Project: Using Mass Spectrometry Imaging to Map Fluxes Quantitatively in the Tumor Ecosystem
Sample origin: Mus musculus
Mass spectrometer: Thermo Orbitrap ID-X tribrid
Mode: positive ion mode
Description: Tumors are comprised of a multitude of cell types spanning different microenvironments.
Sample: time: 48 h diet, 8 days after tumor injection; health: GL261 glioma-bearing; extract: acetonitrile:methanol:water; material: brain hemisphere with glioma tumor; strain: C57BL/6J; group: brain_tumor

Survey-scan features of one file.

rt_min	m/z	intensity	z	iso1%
1.12	790.559	2.1e4	-	-
1.16	102.128	4.6e4	-	-
1.16	104.037	3.7e4	-	-
1.16	136.062	3.1e4	-	-
1.16	530.442	2.6e4	-	-
1.16	112.050	2.4e4	-	-
1.16	839.616	1.9e4	-	-
1.16	785.668	1.5e4	-	-
1.16	88.112	1.4e4	-	-
1.16	449.360	1.4e4	-	-
1.16	234.077	1.4e4	-	-
1.16	147.984	1.3e4	-	-
1.16	158.154	1.1e4	-	-
1.19	118.065	2.0e4	-	-
1.19	83.060	1.3e4	-	-
1.19	116.143	1.2e4	-	-
1.19	820.590	8.0e3	-	-
1.22	100.076	1.2e4	-	-
1.22	754.635	1.2e4	-	-
1.22	253.154	9.6e3	-	-
1.28	96.044	2.1e4	-	-
1.31	119.060	2.1e4	-	-
1.31	124.052	2.0e4	-	-
1.31	171.149	8.8e3	-	-
1.31	153.066	5.1e3	-	-
1.31	151.061	5.0e3	-	-
1.34	145.133	1.3e4	-	-
1.34	305.303	6.5e3	-	-
1.34	88.076	5.6e3	-	-
1.34	90.055	4.1e3	-	-
1.37	106.052	1.6e4	-	-
1.37	814.687	9.0e3	-	-
1.37	90.021	7.1e3	-	-
1.37	400.244	6.3e3	-	-
1.37	141.066	4.9e3	-	-
1.41	792.629	1.2e4	-	-
1.41	811.685	1.1e4	-	-
1.41	779.575	1.1e4	-	-
1.41	763.572	9.0e3	-	-
1.41	133.063	8.4e3	-	-
1.41	445.288	7.8e3	-	-
1.41	107.070	5.7e3	-	-
1.41	532.385	5.1e3	-	-
1.44	132.056	1.5e4	-	-
1.44	138.091	1.0e4	-	-
1.44	93.045	9.6e3	-	-
1.44	754.567	6.2e3	-	-
1.47	130.159	2.1e4	-	-
1.47	90.091	1.0e4	-	-
1.47	199.180	7.7e3	-	-
1.47	108.068	6.5e3	-	-
1.50	122.095	3.9e4	-	-
1.50	133.086	1.6e4	-	-
1.50	136.062	1.4e4	-	-
1.53	133.063	1.3e4	-	-
1.53	83.060	9.6e3	-	-
1.53	813.547	6.1e3	-	-
1.56	79.041	4.9e4	-	-
1.56	81.044	4.9e4	-	-
1.56	734.549	1.3e4	-	-
1.56	788.591	1.1e4	-	-
1.56	90.021	8.6e3	-	-
1.56	333.334	6.8e3	-	-
1.56	757.556	6.1e3	-	-
1.56	781.593	5.4e3	-	-
1.59	138.091	3.1e4	-	-
1.59	108.081	1.3e4	-	-
1.59	121.086	8.8e3	-	-
1.59	322.274	8.7e3	-	-
1.59	701.559	7.0e3	-	-
1.59	206.154	6.1e3	-	-
1.59	798.648	4.6e3	-	-
1.59	193.133	4.0e3	-	-
1.59	758.605	3.9e3	-	-
1.62	162.058	9.2e3	-	-
1.62	150.091	7.2e3	-	-
1.62	486.434	6.2e3	-	-
1.62	222.148	5.1e3	-	-
1.66	91.054	2.1e4	-	-
1.66	106.052	1.5e4	-	-
1.66	121.966	1.2e4	-	-
1.66	530.306	6.9e3	-	-
1.66	117.032	6.8e3	-	-
1.66	826.654	6.0e3	-	-
1.66	81.289	5.0e3	-	-
1.66	360.362	4.7e3	-	-
1.66	174.128	4.7e3	-	-
1.66	94.065	4.2e3	-	-
1.69	136.112	3.6e4	-	-
1.69	108.081	2.0e4	-	-
1.69	734.616	9.3e3	-	-
1.69	107.060	9.1e3	-	-
1.69	826.677	9.0e3	-	-
1.69	188.070	8.5e3	-	-
1.69	536.165	8.0e3	-	-
1.69	88.076	7.0e3	-	-
1.69	444.332	6.8e3	-	-
1.69	192.138	5.4e3	-	-
1.72	138.091	5.3e4	-	-
1.72	130.159	3.0e4	-	-
1.72	116.143	1.6e4	-	-
1.72	90.091	1.3e4	-	-
1.72	74.096	9.2e3	-	-
1.72	156.057	7.8e3	-	-
1.72	145.985	3.9e3	-	-
1.72	115.069	3.8e3	-	-
1.75	526.293	6.7e4	1	32
1.75	146.980	4.1e4	-	-
1.75	464.314	3.6e4	1	32
1.75	410.376	2.4e4	-	-
1.75	529.303	2.1e4	-	-
1.75	408.369	1.9e4	-	-
1.75	547.350	1.7e4	1	38
1.75	828.692	1.6e4	1	71
1.75	571.350	1.4e4	-	-
1.75	691.598	1.3e4	-	-
1.75	407.366	1.2e4	-	-
1.75	166.086	9.3e3	-	-
1.75	95.060	7.8e3	-	-
1.75	759.636	7.5e3	-	-
1.75	414.389	7.4e3	-	-
1.75	403.232	5.7e3	-	-
1.75	136.076	5.7e3	-	-
1.75	279.093	4.6e3	-	-
1.75	106.048	4.4e3	-	-
1.78	282.279	8.0e4	1	17
1.78	509.383	5.9e4	-	-
1.78	525.365	5.9e4	1	29
1.78	507.377	5.8e4	-	-
1.78	502.293	5.4e4	1	34
1.78	505.370	5.4e4	-	-
1.78	480.309	5.1e4	1	29
1.78	665.583	4.9e4	1	45
1.78	544.340	4.7e4	1	34
1.78	510.387	4.6e4	-	-
1.78	100.076	4.6e4	-	-
1.78	398.327	3.7e4	1	28
1.78	280.264	3.5e4	-	-
1.78	457.303	3.4e4	-	-
1.78	527.381	3.4e4	1	35
1.78	504.367	3.4e4	-	-
1.78	438.298	3.3e4	-	-
1.78	503.364	3.0e4	-	-
1.78	380.338	2.7e4	-	-
1.78	412.383	2.0e4	-	-
1.78	483.318	1.9e4	1	46
1.78	378.331	1.6e4	-	-
1.78	227.175	1.6e4	-	-
1.78	409.372	1.5e4	-	-
1.78	406.362	1.5e4	-	-
1.78	505.303	1.5e4	-	-
1.78	411.379	1.5e4	-	-
1.78	651.568	1.5e4	1	54
1.78	150.091	1.5e4	-	-
1.78	424.342	1.4e4	-	-
1.78	379.334	1.3e4	-	-
1.78	120.081	1.2e4	-	-
1.78	103.075	1.2e4	-	-
1.78	520.340	1.2e4	-	-
1.78	88.112	1.2e4	-	-
1.78	383.348	1.2e4	-	-
1.78	413.386	1.0e4	-	-
1.78	80.045	9.5e3	-	-
1.78	206.154	9.1e3	-	-
1.78	404.355	8.5e3	-	-
1.78	405.359	8.3e3	-	-
1.78	276.144	8.2e3	-	-
1.78	521.343	7.6e3	-	-
1.78	574.317	7.0e3	-	-
1.78	110.060	5.5e3	-	-
1.78	116.036	5.5e3	-	-
1.78	371.327	5.3e3	-	-
1.78	109.076	4.9e3	-	-
1.81	130.086	6.3e4	-	-
1.81	298.274	6.0e4	1	18
1.81	454.293	5.9e4	1	34
1.81	508.380	5.9e4	-	-
1.81	239.139	5.8e4	1	14
1.81	506.374	4.8e4	-	-
1.81	370.295	4.2e4	-	-
1.81	344.280	3.9e4	-	-
1.81	511.390	3.7e4	-	-
1.81	430.348	2.7e4	-	-
1.81	502.360	2.7e4	-	-
1.81	512.394	2.5e4	-	-
1.81	382.344	2.4e4	-	-
1.81	152.071	2.4e4	-	-
1.81	513.397	2.3e4	-	-
1.81	381.341	1.9e4	-	-
1.81	393.330	1.4e4	-	-
1.81	376.324	1.3e4	-	-
1.81	377.328	1.1e4	-	-
1.81	123.964	8.0e3	-	-
1.81	482.360	6.0e3	-	-
1.81	290.269	5.7e3	-	-
1.81	313.176	4.6e3	-	-
1.84	635.159	8.2e4	-	-
1.84	636.166	7.7e4	1	23
1.84	96.044	6.1e4	-	-
1.84	104.037	5.0e4	-	-
1.84	125.060	3.0e4	-	-
1.84	93.045	2.9e4	-	-
1.84	170.118	2.5e4	-	-
1.84	202.180	2.4e4	-	-
1.84	242.284	2.2e4	-	-
1.84	124.087	2.0e4	-	-
1.84	86.060	1.7e4	-	-
1.84	125.071	1.0e4	-	-
1.84	118.065	1.0e4	-	-
1.84	421.342	1.0e4	-	-
1.84	72.081	8.0e3	-	-
1.84	111.055	6.1e3	-	-
1.84	93.034	5.0e3	-	-
1.87	105.045	6.0e4	-	-
1.87	657.235	4.7e4	-	-
1.87	136.062	3.9e4	-	-
1.87	171.029	3.3e4	-	-
1.87	550.629	3.2e4	1	37
1.87	201.039	1.7e4	-	-
1.87	116.071	1.3e4	-	-
1.87	118.086	1.2e4	-	-
1.87	83.060	1.2e4	-	-
1.87	583.255	1.1e4	-	-
1.87	269.161	7.9e3	-	-
1.87	151.061	7.4e3	-	-
1.87	124.076	5.5e3	-	-
1.90	380.256	8.1e4	-	-
1.90	255.110	7.2e4	-	-
1.90	260.186	3.4e4	-	-
1.90	256.114	3.0e4	-	-
1.90	264.199	2.9e4	-	-
1.90	254.107	2.5e4	-	-
1.90	262.192	2.1e4	-	-
1.90	90.055	1.9e4	-	-
1.90	127.073	1.8e4	-	-
1.90	257.117	1.8e4	-	-
1.90	266.206	1.5e4	-	-
1.90	265.202	1.5e4	-	-
1.90	134.081	1.4e4	-	-
1.90	133.063	1.2e4	-	-
1.90	258.120	1.2e4	-	-
1.90	263.196	1.2e4	-	-
1.90	190.107	9.1e3	-	-
1.90	382.272	7.4e3	-	-
1.90	178.950	6.4e3	-	-
1.90	383.275	4.4e3	-	-
1.90	99.055	4.3e3	-	-
1.90	739.587	4.2e3	-	-
1.90	333.334	4.1e3	-	-
1.93	184.097	6.8e4	1	9
1.93	220.113	5.6e4	1	16
1.93	221.117	2.3e4	1	10
1.93	220.111	2.1e4	-	-
1.93	253.103	1.9e4	-	-
1.93	203.085	1.7e4	-	-
1.93	106.053	1.6e4	-	-
1.93	414.333	8.4e3	-	-
1.93	246.114	6.2e3	-	-
1.93	108.068	5.6e3	-	-
1.93	235.913	4.0e3	-	-
1.96	88.112	1.3e4	-	-
1.96	181.064	1.1e4	-	-
1.96	90.021	6.6e3	-	-
1.96	116.037	6.6e3	-	-
1.96	160.097	5.9e3	-	-
1.96	174.112	5.4e3	-	-
1.96	242.096	5.4e3	-	-
1.96	332.185	4.4e3	-	-
1.96	152.082	4.4e3	-	-
1.96	152.107	3.2e3	-	-
1.99	242.100	5.3e4	1	10
1.99	104.071	4.2e4	-	-
1.99	324.092	2.1e4	-	-
1.99	86.060	8.9e3	-	-
1.99	311.127	7.1e3	-	-
1.99	87.044	6.7e3	-	-
1.99	680.480	4.4e3	-	-
1.99	220.106	4.1e3	-	-
1.99	126.066	3.8e3	-	-
2.02	121.086	9.7e3	-	-
2.02	839.553	4.2e3	-	-
2.02	780.590	4.0e3	-	-
2.05	212.092	4.6e4	-	-
2.05	173.479	1.2e4	-	-
2.05	663.453	4.1e3	-	-
2.05	239.135	3.2e3	-	-
2.08	136.062	5.9e4	-	-
2.11	213.098	2.4e4	-	-
2.11	130.159	2.3e4	-	-
2.11	145.134	1.2e4	-	-
2.11	141.066	1.1e4	-	-
2.11	251.187	9.5e3	-	-
2.11	112.050	9.2e3	-	-
2.11	193.143	8.8e3	-	-
2.11	89.060	8.7e3	-	-
2.11	83.060	7.6e3	-	-
2.11	252.109	7.6e3	-	-
2.11	365.207	7.0e3	-	-
2.11	107.060	7.0e3	-	-
2.11	304.212	7.0e3	-	-
2.11	424.363	6.5e3	-	-
2.11	75.010	6.3e3	-	-
2.11	82.048	5.6e3	-	-
2.11	244.191	4.9e3	-	-
2.11	512.415	4.8e3	-	-
2.11	80.037	4.5e3	-	-
2.11	318.279	4.4e3	-	-
2.11	740.522	4.2e3	-	-
2.11	118.122	3.9e3	-	-
2.11	84.044	3.8e3	-	-
2.11	815.598	3.7e3	-	-
2.11	175.108	3.6e3	-	-
2.11	664.462	3.3e3	-	-
2.11	105.070	3.3e3	-	-
2.11	257.126	3.1e3	-	-
2.11	692.601	3.0e3	-	-
2.11	816.646	3.0e3	-	-
2.11	219.174	3.0e3	-	-
2.14	246.166	2.5e4	-	-
2.14	249.180	8.7e3	-	-
2.14	371.315	5.7e3	-	-
2.14	87.044	5.5e3	-	-
2.14	108.068	4.7e3	-	-
2.14	620.437	4.7e3	-	-
2.14	616.461	2.8e3	-	-
2.17	283.129	1.3e4	-	-
2.17	121.086	9.0e3	-	-
2.17	488.358	7.4e3	1	31
2.17	90.021	6.6e3	-	-
2.17	74.096	5.5e3	-	-
2.17	172.116	4.6e3	-	-
2.17	302.196	4.2e3	-	-
2.17	838.563	4.0e3	-	-
2.17	180.032	3.6e3	-	-
2.17	420.332	3.4e3	-	-
2.20	127.073	2.7e4	-	-
2.20	103.075	8.7e3	-	-
2.20	123.100	8.6e3	-	-
2.20	250.183	8.0e3	-	-
2.20	116.061	7.5e3	-	-
2.20	118.065	6.7e3	-	-
2.20	576.411	6.6e3	-	-
2.20	338.342	6.4e3	-	-
2.20	80.024	5.0e3	-	-
2.20	125.071	4.6e3	-	-
2.20	96.044	4.3e3	-	-
2.20	228.196	4.2e3	-	-
2.20	88.076	4.2e3	-	-
2.20	125.107	3.5e3	-	-
2.20	228.123	3.0e3	-	-
2.23	205.118	1.2e4	-	-
2.23	114.055	7.8e3	-	-
2.23	123.080	6.6e3	-	-
2.23	532.385	6.4e3	1	40
2.23	468.389	5.2e3	-	-
2.23	123.964	4.7e3	-	-
2.23	91.054	4.6e3	-	-
2.23	120.065	3.2e3	-	-
2.26	79.041	4.0e4	-	-
2.26	133.063	1.2e4	-	-
2.26	116.062	8.1e3	-	-
2.26	444.332	7.1e3	-	-
2.26	151.097	7.1e3	-	-
2.26	138.068	6.9e3	-	-
2.26	155.033	5.2e3	-	-
2.26	154.061	4.2e3	-	-
2.29	80.049	4.6e4	-	-
2.29	142.069	1.3e4	-	-
2.29	100.076	6.9e3	-	-
2.29	571.432	5.2e3	-	-
2.29	105.040	3.5e3	-	-
2.29	652.570	3.1e3	-	-
2.29	556.441	3.0e3	-	-
2.32	151.061	1.1e4	-	-
2.32	469.938	6.9e3	-	-
2.32	246.145	6.7e3	-	-
2.32	107.060	5.9e3	-	-
2.32	80.024	5.6e3	-	-
2.32	106.048	4.7e3	-	-
2.32	72.081	4.2e3	-	-
2.32	194.117	3.3e3	-	-
2.36	326.196	1.0e4	-	-
2.36	255.145	7.6e3	-	-
2.36	118.123	5.6e3	-	-
2.36	210.133	3.0e3	-	-
2.39	95.060	6.3e4	1	10
2.39	212.092	4.8e4	-	-
2.39	122.095	2.7e4	-	-
2.39	95.059	1.8e4	-	-
2.39	275.122	1.3e4	-	-
2.39	240.102	5.2e3	-	-
2.39	150.091	3.0e3	-	-
2.42	90.021	8.1e3	-	-
2.42	189.039	4.6e3	-	-
2.42	218.138	3.0e3	-	-
2.45	141.064	4.3e4	-	-
2.45	377.146	1.4e4	-	-
2.45	121.086	1.3e4	-	-
2.45	245.149	4.2e3	-	-
2.48	102.128	3.9e4	-	-
